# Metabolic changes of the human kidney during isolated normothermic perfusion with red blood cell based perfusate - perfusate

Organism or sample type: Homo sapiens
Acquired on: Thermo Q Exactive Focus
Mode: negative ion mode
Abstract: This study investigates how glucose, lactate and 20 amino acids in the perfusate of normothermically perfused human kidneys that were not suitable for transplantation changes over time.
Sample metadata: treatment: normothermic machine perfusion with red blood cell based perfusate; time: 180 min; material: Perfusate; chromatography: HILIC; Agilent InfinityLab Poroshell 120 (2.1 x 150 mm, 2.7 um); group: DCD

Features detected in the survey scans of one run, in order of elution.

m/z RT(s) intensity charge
155.046 561 3.4e4 -
140.986 562 9.6e4 -
119.001 564 3.9e4 -
360.130 564 3.8e4 -
119.000 566 4.2e4 -
182.070 567 3.4e4 -
173.057 567 6.7e4 -
489.134 567 4.8e4 -
163.040 568 5.2e4 -
218.103 568 4.0e4 -
236.002 568 3.7e4 -
467.153 568 2.1e5 1
202.048 568 1.1e5 -
212.060 568 4.2e4 -
230.123 568 3.4e4 -
262.070 568 2.2e5 1
173.082 568 1.1e5 -
198.075 568 9.9e4 -
276.054 568 9.9e4 -
304.079 568 7.8e4 -
225.052 568 5.0e4 -
238.025 569 4.6e4 -
403.158 569 3.8e4 -
284.052 569 3.1e4 -
131.038 569 1.4e5 -
383.122 569 1.3e5 1
119.947 569 4.0e4 -
132.045 569 2.9e4 -
248.054 570 6.4e4 -
327.063 570 2.9e4 -
148.970 570 3.2e4 -
266.048 570 2.9e4 -
279.992 571 3.3e4 -
140.986 573 9.2e4 -
411.093 573 4.1e4 -
180.030 573 4.8e4 -
148.040 573 2.9e4 -
126.003 573 4.8e4 -
129.019 576 6.3e4 -
187.097 576 2.7e5 -
225.015 576 5.4e4 -
283.078 580 3.5e4 -
332.084 580 2.1e5 -
91.004 580 4.7e4 -
490.177 580 3.4e4 -
196.059 582 9.4e4 -
119.070 582 3.7e4 -
210.044 582 3.4e4 -
157.976 582 4.9e4 -
209.004 583 3.0e4 -
119.069 584 4.4e4 -
141.061 584 3.4e4 -
171.077 584 3.3e4 -
140.986 585 9.0e4 -
96.986 585 4.8e4 -
142.975 587 3.0e4 -
119.001 588 3.7e4 -
346.993 588 2.1e5 -
135.030 588 7.6e4 -
101.981 588 5.1e4 -
428.103 589 1.5e5 -
140.972 591 3.4e4 -
154.947 591 5.0e4 -
232.979 592 7.3e4 -
220.971 592 7.1e4 -
122.025 592 3.0e4 -
173.957 593 4.4e4 -
143.021 593 1.2e5 -
213.013 593 5.0e4 -
96.986 594 4.6e4 -
143.991 595 4.6e4 -
222.968 595 3.4e4 -
140.973 596 2.9e4 -
204.971 596 2.9e4 -
135.030 596 1.4e5 -
119.070 597 4.2e4 -
235.974 598 2.2e5 -
135.030 598 1.5e5 -
332.047 598 3.5e4 -
105.019 598 2.1e5 -
223.020 598 1.7e5 -
224.096 598 7.2e4 -
96.986 599 4.9e4 -
144.975 599 3.8e4 -
141.062 599 3.4e4 -
102.056 600 1.0e5 -
181.009 600 8.4e4 -
450.085 601 5.4e4 -
145.098 602 1.3e5 -
135.030 602 1.8e5 -
368.082 602 1.7e5 -
392.043 602 3.2e4 -
96.986 603 4.5e4 -
135.030 604 1.6e5 -
187.072 604 1.3e5 -
217.003 604 1.1e5 -
119.000 604 4.8e4 -
236.971 605 1.2e5 -
155.046 605 3.4e4 -
122.033 605 2.9e4 -
201.025 606 9.1e4 -
173.057 606 6.9e4 -
135.030 607 1.7e5 -
240.081 608 3.6e4 -
180.060 609 2.9e4 -
135.030 611 1.7e5 -
124.025 611 4.1e4 -
119.069 612 4.6e4 -
96.986 613 4.6e4 -
187.097 614 1.2e5 1
308.060 614 5.3e4 -
127.076 615 3.3e4 -
96.986 616 4.6e4 -
171.066 617 2.0e5 -
119.071 617 3.4e4 -
135.030 618 2.3e5 -
154.966 619 2.4e5 -
158.046 619 1.5e5 -
123.989 619 6.9e4 -
135.030 620 2.4e5 -
157.971 621 4.5e4 -
122.033 622 4.9e4 -
116.035 622 7.5e4 -
248.989 622 3.6e4 -
119.069 622 4.5e4 -
137.036 623 7.9e4 -
88.062 623 2.9e4 -
135.030 623 2.7e5 -
157.050 623 1.7e5 -
116.921 623 5.4e4 -
128.033 623 4.7e4 -
186.017 623 3.0e4 -
130.051 624 1.1e5 -
149.045 624 5.8e4 -
122.033 624 5.0e4 -
168.981 624 7.5e4 -
201.113 624 4.7e4 -
404.105 624 4.2e4 -
89.037 624 3.9e4 -
172.061 624 3.6e4 -
375.126 624 2.2e5 -
370.061 624 8.5e4 -
364.019 624 4.2e4 -
175.013 624 3.7e4 -
249.987 625 3.7e4 -
160.061 625 7.7e4 -
105.019 626 2.0e5 -
144.030 626 6.3e4 -
100.934 626 3.5e4 -
132.923 626 9.2e4 -
244.055 626 4.4e4 -
199.070 626 3.5e4 -
176.009 626 2.9e4 -
158.046 626 1.8e5 -
184.028 626 1.7e5 -
298.114 626 9.4e4 -
259.091 627 2.2e5 -
304.052 627 2.2e5 1
200.054 627 1.5e5 -
186.077 627 1.3e5 -
187.966 627 1.3e5 -
286.042 627 5.6e4 -
130.023 627 4.5e4 -
264.002 627 4.3e4 -
119.001 627 4.2e4 -
135.030 627 2.7e5 -
132.030 627 3.8e4 -
120.055 627 3.4e4 -
214.039 627 9.4e4 -
202.033 627 4.8e4 -
119.070 627 4.7e4 -
72.993 627 2.9e4 -
177.077 628 3.5e4 -
155.976 628 3.2e4 -
135.030 629 2.4e5 -
181.014 629 3.4e4 -
217.976 629 5.6e4 -
376.128 629 3.4e4 -
174.012 630 1.8e5 -
143.071 630 7.2e4 -
405.137 631 8.1e4 -
292.016 631 9.6e4 -
122.033 631 4.4e4 -
167.022 631 2.9e4 -
122.025 632 3.0e4 -
72.009 633 3.6e4 -
201.040 633 3.2e4 -
119.001 634 4.1e4 -
215.040 635 9.0e4 -
271.102 635 7.7e4 -
417.148 636 8.3e4 -
152.044 636 6.4e4 -
212.066 636 5.3e4 -
283.114 636 3.2e4 -
135.030 636 1.9e5 -
96.986 636 5.0e4 -
143.035 639 7.7e4 -
119.070 639 4.6e4 -
555.154 640 7.9e4 1
122.033 640 4.1e4 -
